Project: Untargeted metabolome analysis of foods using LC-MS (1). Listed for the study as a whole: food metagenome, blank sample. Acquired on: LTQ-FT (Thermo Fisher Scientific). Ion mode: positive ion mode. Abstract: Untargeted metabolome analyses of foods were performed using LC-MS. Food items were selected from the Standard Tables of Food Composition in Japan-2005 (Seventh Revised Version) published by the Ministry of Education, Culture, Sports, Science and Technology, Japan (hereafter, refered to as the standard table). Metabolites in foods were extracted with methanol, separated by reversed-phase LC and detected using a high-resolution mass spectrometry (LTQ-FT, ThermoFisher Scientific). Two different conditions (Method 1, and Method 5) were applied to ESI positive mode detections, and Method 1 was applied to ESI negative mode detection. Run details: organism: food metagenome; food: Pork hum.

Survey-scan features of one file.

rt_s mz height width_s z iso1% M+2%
1586 714.232 4.4e4 21 - - -
1586 612.644 3.8e4 27 - - -
1586 614.736 3.7e4 39 - - -
1586 550.159 2.1e4 20 - - -
1586 414.284 1.8e4 33 - - -
1589 207.112 1.8e5 24 1 12 -
1589 331.164 8.9e4 22 - - -
1589 675.745 4.2e4 29 - - -
1589 750.202 4.1e4 32 - - -
1589 967.410 4.0e4 43 - - -
1589 685.278 4.0e4 13 - - -
1589 1120.610 4.0e4 30 - - -
1589 748.639 3.3e4 39 - - -
1589 560.322 3.0e4 16 - - -
1592 562.070 4.5e4 36 - - -
1592 519.209 4.1e4 36 - - -
1592 561.193 3.2e4 35 - - -
1592 1124.110 3.1e4 27 - - -
1592 516.971 3.0e4 18 - - -
1592 357.213 1.8e4 21 - - -
1595 510.217 9.7e4 20 - - -
1595 562.947 3.5e4 15 - - -
1595 518.835 1.8e4 41 - - -
1597 385.196 1.0e5 30 - - -
1597 220.117 2.8e4 30 - - -
1607 249.126 3.6e4 22 - - -
1607 736.301 2.8e4 19 3 78 -
1607 203.139 2.0e4 45 - - -
1612 333.175 2.0e4 20 - - -
1615 477.001 1.6e4 15 - - -
1619 295.128 1.3e5 27 1 15 -
1619 318.165 3.6e4 27 - - -
1623 345.138 2.9e4 11 - - -
1623 417.234 2.5e4 19 - - -
1626 499.285 1.4e4 22 - - -
1631 359.103 1.6e4 22 - - -
1631 376.170 1.3e4 23 - - -
1634 277.129 9.7e4 30 1 16 -
1634 233.149 6.4e4 38 - - -
1634 886.338 4.9e4 18 - - -
1637 348.176 3.0e4 24 - - -
1637 360.212 2.3e4 24 - - -
1637 189.123 1.5e4 38 - - -
1646 673.225 1.3e4 58 - - -
1654 247.111 3.7e4 43 - - -
1658 311.123 5.2e4 22 - - -
1668 510.787 1.5e5 14 - - -
1668 511.038 1.5e5 14 - - -
1668 409.032 1.0e5 14 - - -
1668 680.712 4.8e4 14 - - -
1668 648.308 1.4e4 31 - - -
1672 246.144 1.6e5 28 1 11 -
1672 603.309 3.3e4 18 - - -
1672 227.102 2.7e4 26 - - -
1672 472.241 2.2e4 19 - - -
1672 747.086 1.5e4 66 - - -
1681 764.522 7.6e4 13 - - -
1681 333.176 3.4e4 38 - - -
1681 468.195 2.7e4 18 - - -
1686 220.118 8.7e4 29 - - -
1686 461.210 3.7e4 25 - - -
1686 324.207 3.2e4 448 - - -
1690 818.878 1.6e4 16 - - -
1693 247.128 1.0e5 53 1 10 -
1693 442.218 4.8e4 24 - - -
1693 613.804 3.4e4 28 - - -
1697 967.412 2.3e4 55 - - -
1697 260.160 2.1e4 27 - - -
1697 396.740 2.0e4 15 - - -
1701 237.123 7.3e4 27 - - -
1701 962.237 2.2e4 58 - - -
1701 1127.643 1.8e4 32 - - -
1705 959.679 2.3e4 131 - - -
1709 261.144 9.3e4 57 - - -
1709 516.277 2.7e4 20 - - -
1709 501.235 2.3e4 20 - - -
1709 474.256 1.8e4 16 - - -
1713 618.492 6.3e4 13 - - -
1713 557.260 3.3e4 16 - - -
1713 748.640 1.9e4 51 - - -
1713 772.863 1.7e4 20 - - -
1717 363.674 6.0e4 21 - - -
1717 618.092 4.5e4 25 - - -
1717 318.165 1.9e4 20 - - -
1725 281.149 1.1e5 22 1 15 -
1725 498.788 3.8e4 17 - - -
1725 498.538 3.6e4 22 - - -
1725 249.126 2.9e4 26 - - -
1725 375.188 1.3e4 53 - - -
1725 563.831 1.3e4 25 - - -
1734 745.348 9.7e4 18 - - -
1734 959.663 2.1e4 53 - - -
1734 327.842 1.5e4 26 - - -
1734 344.181 1.3e4 26 - - -
1739 233.149 2.3e5 27 1 10 -
1739 189.123 6.0e4 27 - - -
1739 612.645 2.6e4 66 - - -
1739 967.416 2.0e4 35 - - -
1743 203.139 1.3e5 27 - - -
1743 232.154 3.2e4 80 - - -
1743 1124.114 1.8e4 22 - - -
1748 616.276 1.1e5 17 2 52 -
1748 427.219 5.2e4 17 - - -
1748 411.187 4.7e4 17 3 55 -
1748 843.091 2.6e4 35 - - -
1748 610.574 1.5e4 35 - - -
1752 433.192 1.8e4 30 - - -
1764 326.207 7.0e4 63 1 17 -
1768 547.267 1.3e4 17 - - -
1773 678.293 7.9e4 17 - - -
1773 559.560 7.6e4 17 - - -
1773 559.309 7.1e4 17 2 89 -
1773 474.255 4.4e4 17 - - -
1773 448.052 2.7e4 24 - - -
1773 1120.619 2.0e4 24 - - -
1777 513.580 5.5e4 12 - - -
1777 603.296 2.1e4 81 - - -
1785 231.170 1.0e5 25 1 12 -
1785 962.239 2.9e4 41 - - -
1789 358.197 1.1e5 24 - - -
1793 1124.100 2.6e4 59 - - -
1797 333.155 4.6e4 17 - - -
1797 567.775 4.3e4 25 - - -
1801 959.678 2.8e4 25 - - -
1801 675.751 2.7e4 37 - - -
1806 342.213 3.1e4 33 - - -
1806 203.139 1.9e4 25 - - -
1810 375.186 7.9e4 20 - - -
1810 617.312 3.7e4 112 - - -
1810 457.299 2.7e4 21 - - -
1810 736.965 2.7e4 25 - - -
1813 565.779 1.9e4 34 - - -
1818 967.422 3.1e4 45 - - -
1818 518.458 1.9e4 55 - - -
1826 253.118 9.9e4 43 - - -
1830 249.206 1.5e4 83 - - -
1835 232.154 2.1e5 31 1 11 -
1835 345.144 5.0e4 39 - - -
1840 962.239 4.0e4 56 - - -
1844 280.129 4.3e4 39 - - -
1844 908.443 3.2e4 53 - - -
1844 781.401 2.2e4 31 - - -
1848 561.953 6.3e4 22 3 76 -
1848 604.637 3.8e4 35 3 96 -
1848 565.788 1.4e4 27 - - -
1853 614.740 4.7e4 63 - - -
1853 198.185 1.3e4 26 - - -
1857 780.388 4.2e4 53 - - -
1857 909.441 1.5e4 40 - - -
1861 460.010 6.2e4 18 - - -
1861 660.758 4.8e4 22 - - -
1861 613.012 4.7e4 22 - - -
1861 525.304 4.3e4 22 - - -
1861 627.808 4.0e4 22 2 116 -
1866 843.091 5.5e4 50 - - -
1866 628.059 5.1e4 22 - - -
1866 1008.737 4.9e4 22 - - -
1866 1033.496 2.6e4 27 - - -
1866 847.063 2.5e4 118 - - -
1871 1033.991 9.3e4 23 - - -
1871 1034.242 7.3e4 23 - - -
1871 332.181 4.3e4 18 - - -
1871 561.192 3.0e4 115 - - -
1875 1019.487 6.0e4 32 2 69 -
1875 623.858 5.7e4 28 - - -
1880 733.372 9.3e4 45 2 72 -
1880 621.190 9.1e4 18 - - -
1880 621.357 7.8e4 32 - - -
1880 457.302 7.2e4 23 - - -
1884 745.227 4.9e4 14 - - -
1889 537.632 6.8e4 18 - - -
1889 203.139 6.7e4 18 - - -
1889 342.213 5.1e4 27 - - -
1889 604.296 5.0e4 40 - - -
1889 967.410 4.4e4 62 - - -
1889 959.673 3.7e4 76 - - -
1889 563.834 3.3e4 109 - - -
1889 390.187 2.6e4 18 - - -
1898 345.144 1.9e5 22 - - -
1898 610.564 3.7e4 121 - - -
1898 675.755 3.5e4 41 - - -
1902 442.265 5.3e4 17 - - -
1906 280.129 1.6e5 22 - - -
1906 693.359 3.2e4 55 - - -
1911 590.295 1.8e5 27 - - -
1911 598.787 9.2e4 27 2 63 -
1911 737.865 8.2e4 14 - - -
1911 380.182 8.0e4 18 - - -
1911 590.694 6.0e4 18 - - -
1911 567.271 3.5e4 27 - - -
1915 590.495 1.8e5 14 - - -
1915 850.916 7.6e4 27 - - -
1915 267.134 3.9e4 22 - - -
1920 617.314 1.9e5 19 - - -
1920 686.350 7.7e4 82 - - -
1920 465.237 2.5e4 41 - - -
1925 618.325 1.9e5 19 3 84 -
1925 263.142 5.0e4 19 - - -
1925 560.320 4.3e4 64 - - -
1925 929.461 3.9e4 32 - - -
